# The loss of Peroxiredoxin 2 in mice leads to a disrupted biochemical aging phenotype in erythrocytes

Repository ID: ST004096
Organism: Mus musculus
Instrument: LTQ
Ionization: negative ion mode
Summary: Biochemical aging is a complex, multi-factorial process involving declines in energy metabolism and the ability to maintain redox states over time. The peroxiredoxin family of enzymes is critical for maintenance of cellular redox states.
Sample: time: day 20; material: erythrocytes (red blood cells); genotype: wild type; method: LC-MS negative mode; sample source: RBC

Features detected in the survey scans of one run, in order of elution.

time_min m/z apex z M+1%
4.77 435.7 2.2e3 - -
4.77 397.0 2.1e3 - -
4.77 586.3 2.0e3 - -
4.77 398.1 1.9e3 - -
4.77 559.5 1.5e3 - -
4.77 672.7 1.3e3 - -
4.77 396.5 2.8e3 1 39
4.77 560.4 2.4e3 - -
4.77 518.3 1.8e3 - -
4.77 512.6 1.7e3 - -
4.77 485.5 1.6e3 - -
4.77 539.9 1.5e3 - -
4.77 475.1 1.4e3 - -
4.78 523.9 3.4e3 - -
4.78 476.3 2.0e3 - -
4.78 414.0 1.8e3 - -
4.78 555.5 1.8e3 - -
4.78 535.4 1.6e3 - -
4.78 731.9 1.5e3 - -
4.78 527.2 1.3e3 - -
4.79 274.5 2.7e3 - -
4.79 359.0 2.0e3 - -
4.79 374.0 1.6e3 - -
4.79 568.4 1.6e3 - -
4.79 385.9 1.6e3 - -
4.79 399.3 1.5e3 - -
4.79 656.9 1.4e3 - -
4.79 503.7 1.4e3 - -
4.79 475.9 1.3e3 - -
4.80 424.2 1.0e4 - -
4.80 252.2 5.8e3 - -
4.80 331.3 2.5e3 - -
4.80 392.8 2.4e3 - -
4.80 420.1 1.9e3 - -
4.80 448.5 1.8e3 - -
4.80 610.2 1.7e3 - -
4.80 459.5 1.7e3 - -
4.80 375.7 1.5e3 - -
4.80 714.3 1.4e3 - -
4.80 503.1 1.3e3 - -
4.80 486.7 2.3e3 - -
4.80 327.7 2.1e3 - -
4.80 599.4 1.8e3 - -
4.80 410.5 1.8e3 - -
4.80 453.1 1.5e3 - -
4.80 466.4 1.5e3 - -
4.80 515.8 1.5e3 - -
4.80 678.1 1.4e3 - -
4.80 490.5 1.4e3 - -
4.80 750.0 1.4e3 - -
4.81 382.0 4.2e3 1 34
4.81 345.0 3.0e3 - -
4.81 394.9 2.1e3 - -
4.81 834.9 1.4e3 - -
4.82 441.5 4.7e3 - -
4.82 379.8 3.3e3 - -
4.82 502.1 3.2e3 - -
4.82 326.7 3.0e3 - -
4.82 443.6 2.7e3 - -
4.82 444.7 2.6e3 - -
4.82 302.5 2.4e3 - -
4.82 427.8 1.9e3 - -
4.82 404.1 1.9e3 - -
4.82 702.2 1.7e3 - -
4.82 513.2 1.7e3 - -
4.82 358.2 1.7e3 - -
4.82 873.0 1.6e3 - -
4.82 561.6 1.5e3 - -
4.82 586.8 1.5e3 - -
4.82 258.2 1.4e3 - -
4.82 344.1 1.4e3 - -
4.83 268.5 3.6e3 - -
4.83 501.7 2.5e3 - -
4.83 374.5 2.1e3 - -
4.83 558.5 1.9e3 - -
4.83 349.8 1.7e3 - -
4.83 412.4 1.6e3 - -
4.83 351.3 1.5e3 - -
4.83 605.5 1.4e3 - -
4.83 299.2 1.6e4 1 32
4.83 298.4 4.3e3 - -
4.83 204.3 2.3e3 - -
4.83 416.0 2.3e3 - -
4.83 341.1 2.1e3 - -
4.83 478.9 2.0e3 - -
4.83 847.2 1.9e3 - -
4.83 858.9 1.9e3 - -
4.83 563.7 1.4e3 - -
4.83 632.9 1.4e3 - -
4.83 457.2 1.4e3 - -
4.84 484.6 3.4e3 - -
4.84 637.5 1.8e3 - -
4.84 860.0 1.8e3 - -
4.84 600.9 1.6e3 - -
4.84 578.1 1.6e3 - -
4.84 496.3 1.5e3 - -
4.85 436.7 3.2e3 - -
4.85 350.7 3.2e3 - -
4.85 272.8 2.7e3 - -
4.85 396.0 1.8e3 - -
4.85 457.7 1.6e3 - -
4.85 321.5 1.6e3 - -
4.85 403.2 1.6e3 - -
4.85 473.0 1.4e3 - -
4.86 144.3 7.2e3 - -
4.86 342.3 3.2e3 - -
4.86 506.8 2.2e3 - -
4.86 368.4 2.0e3 - -
4.86 310.3 1.9e3 - -
4.86 456.6 1.7e3 - -
4.86 552.5 1.6e3 - -
4.86 399.8 1.6e3 - -
4.86 361.2 1.3e3 - -
4.86 345.5 1.2e4 1 22
4.86 238.2 8.6e3 - -
4.86 344.5 7.5e3 - -
4.86 343.5 7.1e3 - -
4.86 342.7 4.4e3 - -
4.86 341.4 3.6e3 - -
4.86 329.4 3.1e3 - -
4.86 556.3 2.1e3 - -
4.86 508.5 1.7e3 - -
4.86 523.3 1.6e3 - -
4.86 590.4 1.5e3 - -
4.86 433.1 1.4e3 - -
4.86 485.5 1.4e3 - -
4.86 369.5 1.4e3 - -
4.87 334.6 8.6e3 1 24
4.87 270.3 4.3e3 - -
4.87 572.2 3.7e3 - -
4.87 339.4 3.4e3 - -
4.87 439.9 3.3e3 - -
4.87 417.1 3.3e3 - -
4.87 273.0 2.8e3 - -
4.87 406.7 2.7e3 - -
4.87 336.4 2.7e3 - -
4.87 337.5 2.1e3 - -
4.87 587.9 1.7e3 1 51
4.87 388.4 1.6e3 - -
4.87 429.6 1.6e3 - -
4.87 423.3 1.5e3 - -
4.87 686.7 1.5e3 - -
4.87 408.5 1.5e3 - -
4.87 564.7 1.4e3 - -
4.88 516.3 5.8e3 - -
4.88 418.5 5.1e3 - -
4.88 367.4 3.1e3 - -
4.88 476.6 3.0e3 - -
4.88 414.7 2.3e3 - -
4.88 481.3 2.0e3 - -
4.88 454.4 1.5e3 - -
4.88 272.3 1.5e3 - -
4.88 597.6 1.4e3 - -
4.88 304.4 1.4e3 - -
4.88 621.6 1.4e3 - -
4.89 418.3 4.0e3 - -
4.89 386.5 2.7e3 - -
4.89 353.3 2.4e3 - -
4.89 434.2 2.2e3 - -
4.89 514.7 2.0e3 - -
4.89 538.2 1.7e3 - -
4.89 608.6 1.6e3 1 59
4.89 482.3 1.4e3 - -
4.89 249.2 3.0e3 - -
4.89 398.9 2.7e3 - -
4.90 370.8 3.6e3 - -
4.90 488.8 2.7e3 - -
4.90 413.7 2.5e3 - -
4.90 436.4 2.0e3 - -
4.90 480.9 1.9e3 - -
4.90 350.0 1.5e3 - -
4.91 218.2 3.9e3 - -
4.91 396.4 3.2e3 - -
4.91 542.3 3.2e3 - -
4.91 324.5 2.5e3 - -
4.91 467.6 2.0e3 - -
4.91 425.8 1.8e3 - -
4.91 511.6 1.8e3 - -
4.91 340.5 4.3e3 - -
4.91 440.6 4.2e3 - -
4.91 348.4 4.1e3 - -
4.91 216.2 4.0e3 - -
4.91 441.7 3.5e3 - -
4.91 222.1 3.1e3 - -
4.91 477.6 2.8e3 - -
4.91 647.1 2.5e3 - -
4.91 248.1 2.4e3 - -
4.91 472.6 2.3e3 - -
4.91 664.9 2.2e3 - -
4.91 276.1 2.1e3 - -
4.91 695.2 2.0e3 - -
4.91 349.4 1.9e3 - -
4.91 582.0 1.8e3 - -
4.91 469.0 1.6e3 - -
4.92 210.2 1.1e4 - -
4.92 379.3 9.6e3 - -
4.92 141.1 9.4e3 - -
4.92 685.4 8.7e3 1 25
4.92 335.3 8.0e3 - -
4.92 205.1 6.5e3 - -
4.92 203.1 5.8e3 - -
4.92 458.7 5.4e3 1 31
4.92 480.3 5.0e3 - -
4.92 591.8 4.9e3 - -
4.92 402.5 4.5e3 1 37
4.92 221.3 4.4e3 - -
4.92 217.1 4.2e3 - -
4.92 343.3 3.9e3 - -
4.92 887.2 3.7e3 - -
4.92 351.0 3.6e3 - -
4.92 384.7 3.5e3 - -
4.92 502.1 3.4e3 - -
4.92 525.5 3.1e3 - -
4.92 765.3 3.0e3 - -
4.92 338.3 2.9e3 - -
4.92 387.1 2.8e3 - -
4.92 954.4 2.7e3 - -
4.92 450.3 2.6e3 - -
4.92 375.3 2.6e3 - -
4.92 291.2 2.4e3 - -
4.92 431.2 2.4e3 - -
4.92 688.0 1.9e3 - -
4.92 812.4 1.9e3 - -
4.92 680.0 1.6e3 - -
4.92 737.9 1.4e3 - -
4.93 250.0 1.2e4 - -
4.93 325.3 8.0e3 - -
4.93 330.6 7.7e3 - -
4.93 226.3 5.3e3 - -
4.93 326.5 5.2e3 - -
4.93 859.7 4.7e3 - -
4.93 477.1 3.7e3 - -
4.93 522.1 3.6e3 - -
4.93 623.6 3.4e3 - -
4.93 411.9 3.3e3 - -
4.93 886.3 3.1e3 - -
4.93 406.5 3.1e3 - -
4.93 470.1 3.0e3 - -
4.93 483.1 2.8e3 - -
4.93 354.4 2.6e3 - -
4.93 392.5 2.6e3 - -
4.93 500.1 2.5e3 - -
4.93 706.3 2.4e3 - -
4.93 597.8 2.3e3 - -
4.93 309.1 2.3e3 - -
4.93 664.1 2.3e3 - -
4.93 838.4 2.0e3 - -
4.93 753.4 1.9e3 - -
4.93 643.9 1.9e3 - -
4.93 565.8 1.8e3 - -
4.93 595.9 1.7e3 - -
4.93 628.2 1.7e3 - -
4.93 768.7 1.7e3 - -
4.93 490.7 1.6e3 - -
4.93 578.3 1.4e3 - -
4.93 266.3 1.1e4 - -
4.93 258.3 8.2e3 - -
4.93 302.4 7.8e3 - -
4.93 363.4 6.8e3 - -
4.93 234.1 5.5e3 - -
4.93 847.3 5.2e3 - -
4.93 303.2 4.9e3 - -
4.93 523.7 3.8e3 - -
4.93 247.0 3.1e3 - -
4.93 419.6 3.0e3 - -
4.93 818.2 2.8e3 - -
4.93 696.5 2.7e3 - -
4.93 527.4 2.7e3 - -
4.93 684.4 2.6e3 - -
4.93 500.6 2.4e3 - -
4.93 625.6 2.4e3 - -
4.93 461.4 2.3e3 - -
4.93 224.2 2.3e3 - -
4.93 439.4 2.2e3 - -
4.93 428.4 2.1e3 - -
4.93 834.8 2.0e3 - -
4.93 494.6 2.0e3 - -
4.93 558.4 1.8e3 - -
4.93 530.7 1.6e3 - -
4.93 464.3 1.5e3 - -
4.93 805.1 1.4e3 - -
4.93 636.6 1.3e3 - -
4.94 376.3 1.5e4 1 28
4.94 250.9 1.1e4 - -
4.94 265.2 5.1e3 - -
4.94 417.6 4.8e3 - -
4.94 509.3 3.6e3 - -
4.94 260.2 3.1e3 - -
4.94 355.3 2.9e3 - -
4.94 352.3 2.7e3 - -
4.94 667.3 2.6e3 - -
4.94 534.4 2.3e3 - -
4.94 110.2 1.9e3 - -
4.94 573.1 1.8e3 - -
4.95 382.7 4.1e3 - -
4.95 206.2 3.4e3 - -
4.95 306.1 2.7e3 - -
4.95 358.4 2.0e3 - -
4.95 573.8 1.9e3 1 45
4.95 413.6 1.8e3 - -
4.95 498.7 1.8e3 - -
4.95 504.4 1.7e3 - -
4.95 288.3 1.6e3 - -
4.95 622.6 1.5e3 - -
4.95 532.2 1.4e3 - -
4.95 106.1 1.4e4 - -
4.95 330.2 4.0e3 - -
4.95 371.2 3.0e3 - -
4.95 308.4 2.4e3 - -
4.95 216.5 2.2e3 - -
4.95 443.6 2.0e3 - -
4.95 370.0 1.8e3 - -
4.96 360.2 8.7e3 - -
4.96 242.4 6.9e3 - -
4.96 296.5 2.8e3 - -
4.96 400.6 2.5e3 - -
4.96 463.6 2.4e3 - -
4.96 347.3 2.4e3 - -
4.96 448.2 2.2e3 - -
4.96 460.5 2.2e3 - -
4.96 446.0 2.1e3 - -
4.96 403.0 2.1e3 - -
4.96 404.0 1.9e3 - -
4.96 490.2 1.9e3 - -
4.96 452.1 1.8e3 - -
4.96 486.8 1.5e3 - -
4.96 871.3 1.5e3 - -
4.96 420.8 1.3e3 - -
4.97 288.9 2.5e3 - -
4.97 395.5 2.4e3 - -
4.97 352.9 2.2e3 - -
4.97 602.8 1.8e3 - -
4.97 858.6 1.7e3 - -
4.97 542.1 1.7e3 - -
4.97 524.9 1.6e3 - -
4.97 482.3 1.6e3 - -
4.97 478.5 1.5e3 - -
4.97 304.4 1.4e3 - -
4.97 144.4 1.1e4 - -
4.97 250.3 8.2e3 - -
4.97 447.1 1.9e3 - -
4.97 501.4 1.7e3 - -
4.97 552.1 1.6e3 - -
4.97 883.5 1.6e3 - -
4.97 423.4 1.5e3 - -
4.97 495.2 1.5e3 - -
4.98 399.1 5.8e3 1 36
4.98 456.1 3.6e3 1 48
4.98 476.4 2.0e3 - -
4.98 442.0 2.0e3 - -
4.98 408.1 1.7e3 - -
4.98 410.3 1.7e3 - -
4.98 666.3 1.6e3 - -
4.98 453.6 1.4e3 - -
4.99 362.4 2.4e3 - -
4.99 415.0 2.3e3 - -
4.99 409.3 2.1e3 - -
4.99 508.2 2.1e3 - -
4.99 423.0 1.8e3 - -
4.99 411.1 1.6e3 - -
4.99 679.5 1.6e3 - -
4.99 498.4 1.6e3 - -
5.00 301.2 9.0e3 - -
5.00 433.2 2.9e3 - -
5.00 859.8 2.2e3 - -
5.00 355.4 2.1e3 - -
5.00 559.1 1.8e3 - -
5.00 453.0 1.3e3 - -
5.00 300.5 4.4e3 - -
5.00 658.9 2.8e3 - -
5.00 653.2 2.2e3 - -
5.00 310.2 2.2e3 - -
5.00 374.9 1.6e3 - -
5.00 584.8 1.4e3 - -
5.01 449.3 5.0e3 - -
5.01 321.3 2.8e3 - -
5.01 290.3 1.7e3 - -
5.01 532.4 1.5e3 - -
5.01 484.2 1.5e3 - -
5.01 490.8 1.5e3 - -
5.01 609.3 1.4e3 - -
5.02 504.2 8.8e3 1 33
5.02 266.4 8.0e3 - -
5.02 312.6 5.4e3 - -
5.02 338.6 4.1e3 - -
5.02 497.3 2.1e3 - -
5.02 401.9 1.8e3 - -
5.02 322.4 1.8e3 - -
5.03 248.0 4.4e3 - -
5.03 424.6 2.5e3 - -
5.03 263.0 2.3e3 - -
5.03 386.7 2.6e3 - -
5.03 341.2 2.5e3 - -
5.03 389.0 2.4e3 - -
5.03 432.3 1.6e3 - -
5.03 500.6 1.5e3 - -
5.03 541.4 1.4e3 - -
5.04 248.3 2.8e3 - -
5.04 685.4 1.5e3 - -
5.04 523.1 1.3e3 - -
